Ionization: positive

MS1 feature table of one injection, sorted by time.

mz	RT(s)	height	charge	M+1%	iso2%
791.560	636	3.1e4	2	57	-
273.917	636	2.9e4	-	-	-
816.578	636	2.8e4	1	56	-
720.581	636	2.7e4	-	-	-
494.810	636	2.4e4	-	-	-
844.533	636	2.3e4	-	-	-
797.513	636	2.0e4	-	-	-
385.902	636	1.9e4	-	-	-
702.547	636	1.8e4	-	-	-
777.542	636	1.7e4	-	-	-
476.312	636	1.7e4	-	-	-
751.046	636	1.6e4	-	-	-
828.692	636	1.6e4	1	79	-
391.273	636	1.6e4	-	-	-
743.588	636	1.5e4	-	-	-
805.073	636	1.5e4	-	-	-
868.525	636	1.4e4	-	-	-
776.546	636	1.3e4	-	-	-
740.529	636	1.3e4	-	-	-
216.950	636	1.2e4	-	-	-
240.965	636	1.2e4	-	-	-
450.736	636	1.1e4	-	-	-
894.535	636	1.1e4	-	-	-
764.053	636	1.0e4	-	-	-
476.744	636	1.0e4	-	-	-
780.062	636	9.3e3	-	-	-
829.534	636	8.3e3	-	-	-
528.724	636	8.3e3	-	-	-
860.613	636	8.2e3	-	-	-
783.065	636	7.5e3	-	-	-
866.512	636	5.9e3	-	-	-
853.688	636	5.7e3	-	-	-
718.571	636	3.9e4	1	45	-
463.740	636	3.7e4	2	51	-
410.761	636	3.6e4	2	49	-
502.325	636	3.5e4	1	25	-
391.776	636	3.4e4	2	51	-
321.211	636	2.8e4	-	-	-
426.317	636	2.6e4	-	-	-
405.786	636	2.5e4	-	-	-
605.552	636	2.5e4	1	45	-
464.749	636	2.4e4	-	-	-
689.559	636	2.4e4	1	49	-
603.536	636	2.3e4	-	-	-
404.784	636	2.2e4	2	46	-
403.772	636	2.1e4	-	-	-
838.622	636	2.0e4	-	-	-
100.955	636	1.9e4	-	-	-
854.699	636	1.8e4	-	-	-
425.786	636	1.7e4	-	-	-
381.742	636	1.7e4	2	55	-
800.643	636	1.6e4	-	-	-
802.675	636	1.6e4	1	38	-
380.269	636	1.5e4	-	-	-
548.411	636	1.5e4	-	-	-
378.756	636	1.5e4	-	-	-
416.781	636	1.4e4	-	-	-
394.753	636	1.4e4	-	-	-
763.602	636	1.4e4	-	-	-
423.768	636	1.4e4	-	-	-
735.584	636	1.4e4	-	-	-
731.592	636	1.4e4	-	-	-
337.203	636	1.3e4	-	-	-
601.514	636	1.3e4	-	-	-
383.785	636	1.2e4	-	-	-
361.272	636	1.1e4	-	-	-
385.276	636	1.1e4	-	-	-
797.622	636	1.1e4	-	-	-
336.220	636	1.1e4	-	-	-
477.755	636	1.1e4	-	-	-
223.990	636	1.1e4	-	-	-
576.510	636	1.1e4	-	-	-
422.759	636	9.3e3	-	-	-
343.785	636	9.2e3	-	-	-
445.823	636	9.1e3	-	-	-
701.548	636	9.0e3	-	-	-
544.335	636	8.8e3	-	-	-
538.383	636	8.7e3	-	-	-
472.732	636	8.5e3	-	-	-
799.675	636	8.4e3	-	-	-
346.255	636	8.1e3	-	-	-
373.256	636	8.0e3	-	-	-
395.757	636	7.3e3	-	-	-
475.216	636	6.9e3	-	-	-
821.527	636	6.5e3	-	-	-
345.208	636	6.3e3	-	-	-
856.712	636	5.7e3	-	-	-
485.729	636	5.5e3	-	-	-
446.826	636	5.4e3	-	-	-
247.891	637	2.9e4	-	-	-
577.518	637	2.0e4	1	32	-
575.502	637	1.7e4	-	-	-
143.980	637	1.5e4	-	-	-
242.913	637	1.5e4	-	-	-
364.258	637	1.4e4	-	-	-
331.842	637	1.3e4	-	-	-
730.581	637	1.3e4	-	-	-
347.817	637	1.2e4	-	-	-
167.986	637	1.0e4	-	-	-
370.747	637	1.0e4	-	-	-
490.811	637	1.0e4	-	-	-
522.387	637	9.7e3	-	-	-
599.497	637	8.1e3	-	-	-
265.900	637	7.4e3	-	-	-
199.952	637	7.4e3	-	-	-
639.281	637	7.3e3	-	-	-
294.166	637	7.1e3	-	-	-
173.928	637	6.9e3	-	-	-
327.207	637	6.3e3	-	-	-
360.843	637	5.9e3	-	-	-
408.787	637	5.6e3	-	-	-
627.529	637	1.5e4	1	55	-
303.884	637	1.1e4	-	-	-
335.164	637	1.0e4	-	-	-
463.256	637	7.5e3	-	-	-
480.721	637	6.2e3	-	-	-
494.240	637	5.2e3	-	-	-
312.919	637	4.5e3	-	-	-
165.989	637	3.7e4	-	-	-
163.990	637	2.7e4	-	-	-
299.887	637	1.1e4	-	-	-
124.956	638	1.7e4	-	-	-
369.349	638	1.5e4	-	-	-
943.389	638	1.1e4	-	-	-
108.961	638	6.3e3	-	-	-
177.955	638	4.3e3	-	-	-
225.911	638	3.0e4	-	-	-
241.884	638	2.8e4	-	-	-
90.507	638	2.7e4	-	-	-
174.954	638	2.7e4	-	-	-
186.955	638	1.2e4	-	-	-
91.505	638	1.1e4	-	-	-
163.097	638	1.1e4	-	-	-
238.943	638	1.0e4	-	-	-
197.915	638	9.7e3	-	-	-
184.984	638	4.8e3	-	-	-
189.112	638	4.8e3	-	-	-
296.860	638	4.8e3	-	-	-
69.993	638	4.7e3	-	-	-
131.929	638	3.0e4	-	-	-
115.962	638	2.0e4	-	-	-
133.927	638	1.5e4	-	-	-
118.065	638	1.5e4	-	-	-
125.084	638	1.4e4	-	-	-
129.952	638	7.8e3	-	-	-
243.919	638	5.6e3	-	-	-
201.975	638	5.6e3	-	-	-
245.914	638	5.5e3	-	-	-
209.938	638	5.2e3	-	-	-
136.464	638	4.6e3	-	-	-
100.510	638	4.4e3	-	-	-
184.002	639	2.0e4	-	-	-
111.983	639	1.8e4	-	-	-
278.891	639	1.4e4	-	-	-
125.081	639	1.3e4	-	-	-
165.112	639	9.8e3	-	-	-
99.512	639	9.4e3	-	-	-
156.985	639	9.0e3	-	-	-
149.082	639	7.2e3	-	-	-
117.959	639	6.8e3	-	-	-
127.967	639	6.8e3	-	-	-
101.950	639	6.1e3	-	-	-
256.951	639	4.9e3	-	-	-
167.548	639	4.8e3	-	-	-
81.520	639	3.2e4	-	-	-
261.888	639	6.6e3	-	-	-
154.004	639	4.5e3	-	-	-
68.993	639	1.3e4	-	-	-
258.887	639	1.2e4	-	-	-
98.512	639	8.0e3	-	-	-
73.532	639	5.5e3	-	-	-
169.977	640	3.1e4	-	-	-
149.956	640	7.6e3	-	-	-
189.961	640	5.4e3	-	-	-
265.903	640	5.0e3	-	-	-
247.894	640	1.9e4	-	-	-
176.971	640	8.7e3	-	-	-
156.040	640	8.5e3	-	-	-
299.890	640	4.7e3	-	-	-
275.888	641	1.6e4	-	-	-
248.900	641	6.6e3	-	-	-
209.944	641	4.3e3	-	-	-
219.899	641	3.2e4	-	-	-
392.815	641	1.3e4	-	-	-
61.008	641	1.0e4	-	-	-
82.014	641	8.0e3	-	-	-
215.924	641	5.0e3	-	-	-
167.013	642	2.4e4	-	-	-
112.956	642	2.8e4	-	-	-
260.925	642	2.6e4	-	-	-
123.040	642	1.8e4	-	-	-
237.907	642	6.4e3	-	-	-
325.869	642	4.8e3	-	-	-
257.979	642	4.4e3	-	-	-
148.976	642	7.0e3	-	-	-
244.946	642	5.5e3	-	-	-
168.024	642	4.4e3	-	-	-
236.939	643	1.1e4	-	-	-
272.933	643	8.0e3	-	-	-
56.966	643	4.8e3	-	-	-
297.875	643	9.0e3	1	26	-
89.941	643	5.1e3	-	-	-
226.952	643	4.4e3	-	-	-
208.944	644	3.3e4	-	-	-
171.992	644	1.6e4	-	-	-
231.904	644	5.2e3	-	-	-
302.927	647	8.2e3	-	-	-
261.898	647	5.8e3	-	-	-
218.974	649	1.4e4	-	-	-
199.976	651	4.7e3	-	-	-
248.900	652	5.9e3	-	-	-
276.895	652	9.4e3	-	-	-
166.470	652	4.5e3	-	-	-
177.951	653	1.4e4	-	-	-
318.898	653	9.8e3	1	15	-
277.870	653	4.4e3	-	-	-
129.953	653	6.6e3	-	-	-
307.905	653	5.7e3	-	-	-
111.973	654	1.3e4	-	-	-
336.909	654	4.6e3	-	-	-
114.073	656	1.5e4	-	-	-
295.881	657	4.7e3	-	-	-
334.871	657	7.0e3	-	-	-
259.895	658	9.3e3	-	-	-
145.956	658	5.3e3	-	-	-
260.925	659	6.0e3	-	-	-
241.981	660	3.5e4	-	-	-
88.952	660	2.4e4	-	-	-
131.086	660	1.2e4	-	-	-
77.038	660	1.1e4	-	-	-
498.804	660	1.1e4	-	-	-
88.022	660	1.0e4	-	-	-
350.835	660	1.0e4	-	-	-
220.874	660	1.0e4	-	-	-
100.111	660	8.4e3	-	-	-
287.889	660	2.2e4	-	-	-
200.995	660	1.4e4	-	-	-
323.878	660	6.4e3	-	-	-
277.867	661	4.6e3	-	-	-
276.899	662	8.4e3	-	-	-
111.969	662	1.2e4	-	-	-
259.895	663	9.0e3	-	-	-
155.988	663	4.9e3	-	-	-
276.895	664	7.9e3	-	-	-
260.925	665	4.9e3	-	-	-
261.895	666	4.5e3	-	-	-
155.977	666	5.1e3	-	-	-
305.900	666	4.8e3	-	-	-
261.898	667	4.6e3	-	-	-
142.972	669	1.2e4	-	-	-
259.895	670	6.8e3	-	-	-
355.037	670	4.9e3	-	-	-
232.930	670	4.5e3	-	-	-
276.899	671	5.8e3	-	-	-
259.895	673	5.5e3	-	-	-
248.900	674	4.6e3	-	-	-
155.978	674	4.5e3	-	-	-
259.892	676	4.8e3	-	-	-
234.946	677	4.3e3	-	-	-
218.977	678	5.1e3	-	-	-
355.038	678	4.4e3	-	-	-
260.925	678	4.4e3	-	-	-
236.070	681	3.4e4	-	-	-
279.092	681	5.8e3	1	17	-
290.945	681	4.6e3	-	-	-
261.898	681	4.3e3	-	-	-
257.979	682	4.5e3	-	-	-
273.951	684	1.3e4	-	-	-
236.073	684	3.5e4	-	-	-
219.899	685	5.2e3	-	-	-
257.979	685	4.6e3	-	-	-
231.910	686	4.4e3	-	-	-
220.023	688	4.5e3	-	-	-
231.904	689	4.4e3	-	-	-
316.054	690	3.6e4	-	-	-
88.952	690	2.6e4	-	-	-
77.038	690	2.2e4	-	-	-
198.939	690	1.7e4	-	-	-
188.919	690	1.3e4	-	-	-
100.112	690	1.2e4	-	-	-
88.021	690	1.2e4	-	-	-
231.907	690	9.2e3	-	-	-
280.095	690	8.0e3	-	-	-
273.955	695	1.2e4	-	-	-
257.979	697	5.1e3	-	-	-
272.936	701	4.5e3	-	-	-
236.070	704	3.9e4	-	-	-
279.092	705	5.4e3	-	-	-
236.073	706	3.7e4	-	-	-
255.942	707	8.8e3	-	-	-
255.945	707	8.7e3	1	23	-
237.074	707	4.5e3	-	-	-
220.023	708	5.0e3	-	-	-
257.975	709	5.1e3	-	-	-
220.026	711	5.3e3	-	-	-
279.096	711	5.2e3	-	-	-
257.979	713	5.7e3	-	-	-
279.092	715	5.2e3	-	-	-
257.975	715	5.3e3	-	-	-
255.942	715	8.0e3	-	-	-
